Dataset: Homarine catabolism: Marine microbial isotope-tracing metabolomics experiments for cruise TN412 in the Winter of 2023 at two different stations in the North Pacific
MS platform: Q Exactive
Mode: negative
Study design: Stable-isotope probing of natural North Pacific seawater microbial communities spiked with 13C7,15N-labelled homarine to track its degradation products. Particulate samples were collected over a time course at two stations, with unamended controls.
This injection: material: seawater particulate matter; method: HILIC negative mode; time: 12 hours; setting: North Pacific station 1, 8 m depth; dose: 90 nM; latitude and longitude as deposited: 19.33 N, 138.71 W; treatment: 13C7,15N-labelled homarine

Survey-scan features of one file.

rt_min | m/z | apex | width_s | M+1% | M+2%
8.53 | 157.012 | 3.8e4 | 38 | - | -
8.53 | 130.039 | 3.0e4 | 8 | - | -
8.56 | 148.112 | 4.2e4 | 72 | - | -
8.56 | 377.142 | 3.4e4 | 11 | - | -
8.57 | 159.029 | 9.6e4 | 25 | - | -
8.57 | 88.987 | 6.2e4 | 74 | - | -
8.57 | 123.901 | 4.4e4 | 70 | - | -
8.57 | 78.966 | 3.1e4 | 11 | - | -
8.57 | 117.928 | 2.7e4 | 11 | - | -
8.60 | 171.138 | 3.4e4 | 34 | - | -
8.62 | 71.013 | 4.7e4 | 32 | - | -
8.62 | 184.007 | 3.7e4 | 7 | - | -
8.62 | 199.170 | 3.0e4 | 9 | - | -
8.63 | 139.016 | 2.1e5 | 12 | - | -
8.63 | 212.132 | 4.7e4 | 64 | - | -
8.65 | 109.005 | 6.4e4 | 11 | - | -
8.65 | 61.009 | 4.4e4 | 11 | - | -
8.65 | 173.957 | 3.7e4 | 6 | - | -
8.66 | 214.081 | 1.5e5 | 12 | - | -
8.66 | 163.061 | 3.6e4 | 33 | - | -
8.70 | 116.959 | 2.3e5 | 5 | - | -
8.70 | 249.970 | 1.7e5 | 12 | - | -
8.70 | 107.035 | 1.5e5 | 4 | - | -
8.70 | 109.040 | 1.3e5 | 4 | - | -
8.70 | 139.975 | 1.2e5 | 4 | - | -
8.70 | 83.024 | 1.2e5 | 4 | - | -
8.70 | 95.985 | 1.2e5 | 6 | - | -
8.70 | 80.916 | 1.1e5 | 5 | - | -
8.70 | 91.029 | 8.3e4 | 6 | - | -
8.70 | 260.880 | 6.4e4 | 7 | - | -
8.70 | 228.070 | 4.7e4 | 17 | - | -
8.70 | 239.113 | 3.8e4 | 26 | - | -
8.70 | 133.050 | 2.8e4 | 9 | - | -
8.70 | 238.128 | 2.8e4 | 12 | - | -
8.70 | 159.066 | 2.6e4 | 8 | - | -
8.71 | 310.878 | 2.0e5 | 5 | - | -
8.71 | 144.975 | 1.8e5 | 4 | - | -
8.71 | 138.941 | 1.2e5 | 5 | - | -
8.71 | 182.931 | 1.2e5 | 5 | - | -
8.71 | 96.959 | 1.1e5 | 5 | - | -
8.71 | 178.933 | 9.7e4 | 5 | - | -
8.71 | 78.918 | 8.6e4 | 7 | - | -
8.71 | 160.949 | 7.9e4 | 7 | - | -
8.71 | 101.980 | 4.5e4 | 14 | - | -
8.71 | 336.328 | 2.8e4 | 22 | - | -
8.73 | 114.935 | 4.9e4 | 42 | - | -
8.73 | 194.906 | 3.9e4 | 14 | - | -
8.73 | 215.100 | 3.4e4 | 8 | - | -
8.73 | 212.875 | 2.8e4 | 7 | - | -
8.74 | 250.037 | 5.0e4 | 14 | - | -
8.74 | 339.123 | 3.3e4 | 7 | - | -
8.77 | 170.996 | 1.2e5 | 145 | - | -
8.83 | 205.983 | 3.1e4 | 6 | - | -
8.85 | 61.002 | 1.3e5 | 12 | - | -
8.85 | 214.080 | 1.3e5 | 20 | - | -
8.85 | 180.052 | 1.3e5 | 11 | - | -
8.85 | 283.630 | 3.9e4 | 93 | - | -
8.85 | 151.039 | 3.2e4 | 4 | - | -
8.85 | 143.071 | 3.0e4 | 6 | - | -
8.85 | 171.139 | 2.5e4 | 9 | - | -
8.86 | 107.035 | 1.4e5 | 4 | - | -
8.86 | 214.081 | 1.2e5 | 6 | - | -
8.86 | 132.056 | 8.0e4 | 6 | - | -
8.86 | 61.005 | 7.4e4 | 9 | - | -
8.86 | 91.029 | 6.8e4 | 10 | - | -
8.86 | 260.880 | 2.8e4 | 8 | - | -
8.88 | 83.024 | 1.4e5 | 4 | - | -
8.88 | 119.034 | 4.5e4 | 20 | - | -
8.89 | 61.010 | 4.8e4 | 27 | - | -
8.89 | 87.008 | 3.9e4 | 40 | - | -
8.91 | 302.001 | 3.9e4 | 18 | - | -
8.91 | 212.875 | 2.5e4 | 4 | - | -
8.93 | 213.013 | 5.9e4 | 18 | - | -
8.93 | 211.279 | 3.3e4 | 27 | - | -
8.93 | 271.956 | 2.7e4 | 15 | - | -
8.94 | 103.998 | 9.5e4 | 127 | - | -
8.94 | 61.011 | 4.3e4 | 8 | - | -
8.96 | 146.045 | 1.1e5 | 11 | - | -
8.96 | 129.031 | 2.0e4 | 7 | - | -
8.97 | 227.024 | 3.1e4 | 16 | - | -
8.99 | 227.991 | 3.0e4 | 13 | - | -
9.00 | 61.027 | 7.8e4 | 17 | - | -
9.00 | 61.017 | 7.7e4 | 30 | - | -
9.00 | 184.007 | 4.6e4 | 40 | - | -
9.00 | 78.918 | 3.7e4 | 10 | - | -
9.03 | 172.023 | 1.2e5 | 13 | - | -
9.03 | 133.015 | 6.2e4 | 11 | - | -
9.03 | 155.001 | 2.4e4 | 10 | - | -
9.05 | 132.056 | 4.8e4 | 6 | - | -
9.05 | 77.968 | 3.7e4 | 24 | - | -
9.05 | 187.997 | 3.5e4 | 12 | - | -
9.05 | 96.969 | 3.3e4 | 31 | - | -
9.05 | 101.980 | 3.2e4 | 7 | - | -
9.05 | 129.055 | 3.1e4 | 24 | - | -
9.06 | 361.130 | 4.4e4 | 6 | - | -
9.06 | 221.155 | 3.3e4 | 6 | - | -
9.06 | 117.928 | 2.8e4 | 8 | - | -
9.06 | 560.876 | 2.7e4 | 10 | - | -
9.09 | 143.071 | 2.1e4 | 12 | - | -
9.11 | 96.984 | 2.2e4 | 6 | - | -
9.13 | 212.017 | 6.7e4 | 9 | - | -
9.13 | 473.283 | 3.2e4 | 9 | - | -
9.13 | 155.946 | 2.9e4 | 9 | - | -
9.13 | 232.925 | 2.7e4 | 6 | - | -
9.13 | 239.107 | 2.6e4 | 11 | - | -
9.14 | 106.040 | 1.8e5 | 6 | - | -
9.14 | 393.957 | 3.9e4 | 21 | - | -
9.17 | 109.005 | 3.9e4 | 17 | - | -
9.17 | 238.128 | 3.5e4 | 23 | - | -
9.19 | 154.947 | 1.8e5 | 44 | - | -
9.19 | 173.957 | 4.5e4 | 40 | - | -
9.19 | 212.875 | 2.6e4 | 11 | - | -
9.19 | 239.113 | 2.4e4 | 21 | - | -
9.19 | 211.279 | 2.0e4 | 7 | - | -
9.20 | 61.009 | 4.0e4 | 9 | - | -
9.20 | 138.038 | 3.4e4 | 12 | - | -
9.22 | 139.016 | 1.5e5 | 14 | - | -
9.23 | 61.026 | 5.5e4 | 12 | - | -
9.25 | 162.959 | 1.7e5 | 6 | - | -
9.25 | 228.932 | 9.1e4 | 18 | - | -
9.25 | 310.878 | 6.5e4 | 8 | - | -
9.25 | 101.980 | 4.0e4 | 8 | - | -
9.25 | 117.928 | 2.6e4 | 18 | - | -
9.26 | 244.906 | 8.5e4 | 23 | - | -
9.26 | 107.035 | 6.0e4 | 6 | - | -
9.26 | 123.901 | 3.8e4 | 13 | - | -
9.26 | 95.024 | 2.8e4 | 7 | - | -
9.28 | 83.024 | 1.5e5 | 5 | - | -
9.28 | 109.040 | 1.0e5 | 4 | - | -
9.28 | 91.029 | 7.4e4 | 6 | - | -
9.28 | 144.975 | 5.0e4 | 37 | - | -
9.28 | 275.075 | 4.1e4 | 12 | - | -
9.28 | 117.018 | 2.4e4 | 8 | - | -
9.29 | 96.984 | 2.9e4 | 13 | - | -
9.31 | 253.093 | 2.1e5 | 12 | - | -
9.31 | 95.979 | 1.6e5 | 120 | - | -
9.31 | 316.089 | 3.1e4 | 9 | - | -
9.32 | 327.986 | 5.2e4 | 30 | - | -
9.32 | 287.993 | 4.8e4 | 41 | - | -
9.32 | 194.939 | 4.5e4 | 34 | - | -
9.32 | 161.045 | 3.3e4 | 28 | - | -
9.34 | 312.012 | 5.3e4 | 33 | - | -
9.36 | 206.046 | 1.1e5 | 106 | - | -
9.36 | 116.071 | 8.2e4 | 16 | - | -
9.37 | 156.942 | 8.4e4 | 14 | - | -
9.37 | 61.017 | 5.1e4 | 9 | - | -
9.37 | 194.906 | 4.2e4 | 37 | - | -
9.37 | 77.968 | 4.0e4 | 6 | - | -
9.37 | 293.177 | 3.9e4 | 28 | - | -
9.37 | 134.972 | 3.5e4 | 8 | - | -
9.37 | 228.070 | 2.4e4 | 8 | - | -
9.39 | 103.998 | 8.5e4 | 34 | - | -
9.39 | 61.027 | 7.2e4 | 9 | - | -
9.39 | 174.954 | 3.6e4 | 28 | - | -
9.43 | 151.025 | 1.6e5 | 5 | - | -
9.45 | 272.019 | 6.2e4 | 81 | - | -
9.45 | 238.889 | 2.4e4 | 14 | - | -
9.48 | 96.976 | 1.1e5 | 111 | - | -
9.48 | 151.039 | 4.3e4 | 33 | - | -
9.48 | 184.007 | 4.0e4 | 6 | - | -
9.49 | 163.896 | 9.0e4 | 6 | - | -
9.49 | 96.969 | 4.3e4 | 16 | - | -
9.51 | 118.910 | 6.5e4 | 10 | - | -
9.51 | 201.113 | 4.1e4 | 6 | - | -
9.51 | 119.034 | 4.0e4 | 14 | - | -
9.51 | 86.024 | 3.7e4 | 10 | - | -
9.54 | 61.027 | 6.6e4 | 7 | - | -
9.56 | 196.801 | 1.1e5 | 32 | - | -
9.56 | 71.013 | 5.1e4 | 30 | - | -
9.57 | 356.876 | 1.7e5 | 6 | - | -
9.57 | 214.080 | 1.6e5 | 41 | - | -
9.57 | 213.074 | 1.5e5 | 5 | - | -
9.57 | 94.992 | 6.2e4 | 37 | - | -
9.57 | 101.023 | 6.0e4 | 50 | - | -
9.57 | 393.913 | 5.0e4 | 5 | - | -
9.59 | 198.799 | 2.1e5 | 32 | - | -
9.59 | 111.019 | 4.0e4 | 8 | - | -
9.60 | 158.844 | 2.0e5 | 5 | - | -
9.60 | 115.075 | 1.9e5 | 86 | - | -
9.60 | 360.872 | 5.0e4 | 7 | - | -
9.60 | 171.138 | 3.8e4 | 9 | - | -
9.62 | 116.959 | 2.3e5 | 5 | - | -
9.62 | 286.731 | 9.3e4 | 9 | - | -
9.62 | 61.017 | 9.0e4 | 5 | - | -
9.62 | 120.908 | 7.8e4 | 13 | - | -
9.62 | 84.008 | 7.7e4 | 68 | - | -
9.63 | 61.027 | 9.6e4 | 6 | - | -
9.63 | 284.733 | 7.6e4 | 13 | - | -
9.63 | 392.820 | 7.3e4 | 10 | - | -
9.68 | 265.922 | 2.3e5 | 12 | - | -
9.68 | 267.920 | 1.2e5 | 18 | - | -
9.68 | 129.091 | 7.1e4 | 52 | - | -
9.69 | 214.080 | 1.5e5 | 39 | - | -
9.69 | 276.821 | 1.4e5 | 16 | - | -
9.69 | 332.860 | 9.6e4 | 23 | - | -
9.71 | 101.060 | 1.4e5 | 124 | - | -
9.71 | 263.924 | 1.1e5 | 12 | - | -
9.72 | 175.871 | 1.6e5 | 18 | - | -
9.72 | 141.001 | 1.0e5 | 37 | - | -
9.72 | 102.055 | 9.9e4 | 30 | - | -
9.72 | 141.922 | 7.7e4 | 23 | - | -
9.72 | 143.920 | 6.7e4 | 19 | - | -
9.72 | 80.728 | 5.3e4 | 5 | - | -
9.74 | 80.902 | 1.3e5 | 17 | - | -
9.74 | 373.773 | 1.3e5 | 17 | - | -
9.74 | 80.929 | 9.8e4 | 18 | - | -
9.74 | 298.687 | 9.0e4 | 26 | - | -
9.74 | 330.862 | 7.1e4 | 22 | - | -
9.76 | 179.867 | 2.0e5 | 17 | - | -
9.76 | 274.823 | 1.7e5 | 12 | - | -
9.76 | 61.017 | 1.7e5 | 5 | - | -
9.76 | 376.867 | 1.4e5 | 21 | - | -
9.76 | 137.035 | 1.3e5 | 12 | - | -
9.76 | 374.869 | 1.2e5 | 17 | - | -
9.76 | 114.055 | 6.4e4 | 10 | - | -
9.77 | 296.689 | 1.1e5 | 29 | - | -
9.77 | 358.857 | 8.7e4 | 13 | - | -
9.77 | 95.975 | 8.5e4 | 31 | - | -
9.79 | 375.772 | 1.1e5 | 15 | - | -
9.79 | 392.820 | 8.3e4 | 16 | - | -
9.79 | 117.091 | 7.5e4 | 18 | - | -
9.79 | 222.765 | 7.3e4 | 16 | - | -
9.80 | 61.027 | 9.9e4 | 11 | - | -
9.80 | 371.776 | 9.2e4 | 14 | - | -
9.80 | 63.999 | 8.4e4 | 69 | - | -
9.82 | 61.005 | 1.1e5 | 21 | - | -
9.82 | 93.045 | 8.6e4 | 6 | - | -
9.83 | 83.024 | 1.3e5 | 9 | - | -
9.83 | 61.037 | 6.6e4 | 11 | - | -
9.83 | 115.039 | 5.1e4 | 67 | - | -
9.86 | 292.005 | 1.8e5 | 35 | - | -
9.86 | 278.716 | 8.8e4 | 17 | - | -
9.86 | 300.683 | 8.1e4 | 10 | - | -
9.86 | 280.714 | 7.9e4 | 7 | - | -
9.86 | 169.849 | 7.2e4 | 40 | - | -
9.86 | 256.236 | 6.9e4 | 12 | - | -
9.86 | 129.091 | 6.6e4 | 35 | - | -
9.86 | 98.024 | 5.9e4 | 64 | - | -
9.88 | 356.858 | 6.1e4 | 8 | - | -
9.88 | 294.689 | 6.0e4 | 14 | - | -
9.88 | 137.940 | 5.0e4 | 22 | - | -
9.90 | 290.007 | 1.7e5 | 36 | - | -
9.90 | 262.739 | 1.3e5 | 17 | - | -
9.90 | 61.027 | 9.8e4 | 6 | - | -
9.90 | 255.882 | 4.8e4 | 5 | - | -
9.91 | 205.901 | 1.2e5 | 24 | - | -
9.91 | 266.735 | 6.5e4 | 4 | - | -
9.93 | 264.737 | 1.2e5 | 23 | - | -
9.93 | 61.009 | 4.9e4 | 30 | - | -
9.93 | 212.132 | 4.4e4 | 49 | - | -
9.93 | 181.842 | 3.9e4 | 6 | - | -
9.94 | 216.898 | 1.5e5 | 25 | - | -
9.94 | 200.797 | 1.2e5 | 31 | - | -
9.94 | 284.733 | 8.0e4 | 14 | - | -
9.94 | 286.731 | 7.7e4 | 9 | - | -
9.94 | 114.935 | 5.2e4 | 7 | - | -
9.96 | 358.874 | 1.9e5 | 10 | - | -
9.96 | 215.067 | 9.7e4 | 7 | - | -
9.96 | 354.878 | 7.4e4 | 9 | - | -
9.96 | 203.903 | 5.9e4 | 5 | - | -
9.96 | 304.681 | 5.7e4 | 10 | - | -
9.97 | 220.894 | 1.6e5 | 13 | - | -
9.99 | 356.876 | 1.9e5 | 9 | - | -
9.99 | 360.872 | 8.0e4 | 9 | - | -
9.99 | 167.851 | 4.5e4 | 16 | - | -
9.99 | 174.906 | 4.1e4 | 7 | - | -
10.01 | 61.004 | 6.8e4 | 14 | - | -
10.02 | 222.817 | 3.9e4 | 9 | - | -
10.04 | 118.910 | 8.4e4 | 19 | - | -
10.04 | 120.908 | 7.2e4 | 22 | - | -
10.04 | 140.071 | 3.0e4 | 4 | - | -
10.05 | 267.963 | 5.5e4 | 16 | - | -
10.07 | 95.985 | 2.2e4 | 8 | - | -
10.08 | 163.896 | 8.1e4 | 26 | - | -
10.08 | 171.066 | 7.2e4 | 13 | - | -
10.08 | 122.967 | 6.8e4 | 18 | - | -
10.08 | 283.630 | 3.9e4 | 10 | - | -
10.10 | 127.076 | 4.0e4 | 10 | - | -
10.11 | 165.894 | 7.4e4 | 21 | - | -
10.11 | 333.019 | 7.3e4 | 12 | - | -
10.11 | 156.942 | 4.5e4 | 15 | - | -
10.11 | 188.939 | 3.9e4 | 10 | - | -
10.11 | 149.045 | 3.3e4 | 5 | - | -
10.13 | 337.907 | 9.3e4 | 15 | - | -
10.13 | 168.049 | 7.1e4 | 19 | - | -
10.15 | 61.001 | 1.8e5 | 7 | - | -
10.15 | 214.080 | 1.2e5 | 54 | - | -
10.15 | 206.046 | 5.7e4 | 9 | - | -
10.15 | 204.913 | 5.7e4 | 11 | - | -
10.15 | 154.947 | 4.6e4 | 16 | - | -
10.15 | 339.905 | 3.9e4 | 6 | - | -
10.15 | 272.019 | 3.8e4 | 7 | - | -
10.15 | 239.140 | 3.1e4 | 27 | - | -
10.15 | 114.935 | 2.9e4 | 14 | - | -
10.16 | 90.970 | 1.8e5 | 29 | - | -
10.16 | 335.018 | 6.3e4 | 10 | - | -
10.16 | 179.034 | 5.4e4 | 10 | - | -
10.16 | 138.940 | 3.4e4 | 13 | - | -
10.16 | 222.915 | 2.4e4 | 6 | - | -
10.18 | 253.093 | 1.5e5 | 10 | - | -
10.18 | 269.961 | 5.0e4 | 15 | - | -
10.18 | 283.638 | 4.0e4 | 47 | - | -
10.18 | 115.003 | 2.8e4 | 6 | - | -
10.19 | 61.004 | 6.7e4 | 15 | - | -
10.19 | 162.959 | 5.1e4 | 10 | - | -
10.19 | 139.975 | 3.6e4 | 17 | - | -
10.19 | 194.939 | 3.3e4 | 8 | - | -
10.19 | 135.044 | 2.8e4 | 10 | - | -
10.19 | 166.957 | 2.7e4 | 8 | - | -
10.21 | 172.957 | 1.3e5 | 14 | - | -
10.21 | 71.013 | 9.3e4 | 15 | - | -
10.22 | 103.998 | 9.4e4 | 46 | - | -
10.22 | 117.018 | 2.3e4 | 9 | - | -
10.24 | 116.928 | 1.0e5 | 28 | - | -
10.24 | 94.992 | 7.6e4 | 52 | - | -
10.24 | 348.870 | 3.5e4 | 6 | - | -
10.25 | 61.004 | 7.0e4 | 16 | - | -
10.25 | 101.023 | 4.5e4 | 38 | - | -
10.25 | 151.039 | 2.8e4 | 9 | - | -
10.27 | 346.872 | 4.8e4 | 6 | - | -
10.27 | 113.023 | 3.8e4 | 16 | - | -
10.28 | 180.066 | 6.9e4 | 18 | - | -
10.28 | 123.901 | 6.3e4 | 8 | - | -
10.28 | 224.013 | 5.1e4 | 8 | - | -
10.28 | 157.050 | 4.2e4 | 21 | - | -
10.28 | 86.024 | 3.4e4 | 18 | - | -
10.28 | 91.029 | 3.3e4 | 8 | - | -
10.28 | 157.086 | 2.9e4 | 8 | - | -
10.30 | 108.937 | 2.5e4 | 7 | - | -
10.31 | 138.019 | 4.5e4 | 48 | - | -
10.31 | 261.984 | 3.6e4 | 11 | - | -
10.33 | 93.044 | 6.9e4 | 8 | - | -
10.33 | 216.036 | 5.3e4 | 14 | - | -
10.33 | 171.138 | 3.8e4 | 41 | - | -
10.33 | 216.898 | 3.2e4 | 9 | - | -
10.33 | 93.017 | 2.3e4 | 7 | - | -
10.35 | 80.011 | 2.1e5 | 6 | - | -
10.35 | 136.891 | 1.7e5 | 28 | - | -
10.35 | 116.959 | 1.6e5 | 5 | - | -
10.35 | 74.961 | 1.5e5 | 4 | - | -
10.35 | 197.808 | 9.6e4 | 5 | - | -
10.35 | 195.811 | 7.3e4 | 5 | - | -
10.35 | 135.894 | 6.9e4 | 18 | - | -
10.35 | 96.959 | 6.3e4 | 4 | - | -
10.36 | 165.019 | 6.4e4 | 35 | - | -
10.36 | 135.970 | 4.9e4 | 21 | - | -
10.38 | 217.030 | 2.2e5 | 12 | - | -
10.39 | 61.027 | 5.8e4 | 7 | - | -
10.39 | 140.071 | 4.4e4 | 20 | - | -
10.39 | 125.096 | 3.6e4 | 9 | - | -
10.39 | 201.076 | 3.5e4 | 7 | - | -
10.39 | 189.076 | 3.3e4 | 12 | - | -
10.41 | 87.044 | 1.7e5 | 31 | - | -
10.41 | 61.036 | 8.2e4 | 9 | - | -
10.41 | 211.279 | 2.2e4 | 10 | - | -
10.42 | 324.010 | 7.5e4 | 7 | - | -
10.42 | 326.007 | 5.1e4 | 8 | - | -
10.42 | 227.092 | 3.7e4 | 10 | - | -
10.42 | 293.177 | 3.6e4 | 12 | - | -
10.42 | 310.036 | 3.3e4 | 8 | - | -
10.42 | 220.894 | 3.0e4 | 10 | - | -
10.44 | 328.169 | 6.8e4 | 9 | - | -
10.44 | 155.910 | 6.5e4 | 14 | - | -
10.44 | 166.036 | 6.1e4 | 12 | - | -
10.44 | 229.072 | 5.7e4 | 13 | - | -
10.44 | 148.112 | 2.9e4 | 30 | - | -
10.44 | 170.833 | 2.8e4 | 7 | - | -
10.46 | 210.932 | 2.1e5 | 13 | - | -
10.46 | 170.996 | 9.0e4 | 17 | - | -
10.46 | 160.842 | 6.9e4 | 13 | - | -
10.46 | 150.055 | 5.8e4 | 10 | - | -
10.46 | 172.948 | 5.6e4 | 13 | - | -
10.46 | 209.934 | 4.5e4 | 9 | - | -
10.46 | 88.987 | 4.4e4 | 27 | - | -
10.46 | 161.045 | 4.3e4 | 31 | - | -
10.46 | 132.899 | 3.7e4 | 15 | - | -
10.46 | 154.849 | 3.2e4 | 21 | - | -
10.46 | 266.979 | 2.6e4 | 7 | - | -
10.47 | 174.946 | 7.0e4 | 13 | - | -
10.47 | 134.864 | 6.7e4 | 10 | - | -
10.47 | 130.956 | 6.4e4 | 14 | - | -
10.47 | 164.839 | 4.7e4 | 18 | - | -
10.47 | 79.956 | 4.6e4 | 10 | - | -
10.47 | 280.060 | 3.4e4 | 5 | - | -
10.47 | 268.802 | 3.4e4 | 12 | - | -
10.47 | 156.990 | 3.3e4 | 12 | - | -
10.47 | 270.974 | 3.1e4 | 8 | - | -
10.49 | 140.872 | 1.5e5 | 17 | - | -
10.49 | 61.017 | 1.0e5 | 5 | - | -
10.49 | 214.081 | 9.5e4 | 20 | - | -
10.49 | 179.035 | 8.2e4 | 8 | - | -
10.49 | 286.912 | 7.5e4 | 14 | - | -
10.49 | 119.946 | 7.4e4 | 13 | - | -
10.49 | 306.013 | 4.3e4 | 19 | - | -
10.49 | 268.977 | 4.1e4 | 10 | - | -
10.49 | 204.986 | 2.8e4 | 8 | - | -
10.49 | 245.103 | 2.4e4 | 7 | - | -
10.49 | 168.857 | 2.3e4 | 8 | - | -
10.50 | 406.903 | 1.9e5 | 14 | 22 | -
10.50 | 106.040 | 1.6e5 | 6 | - | -
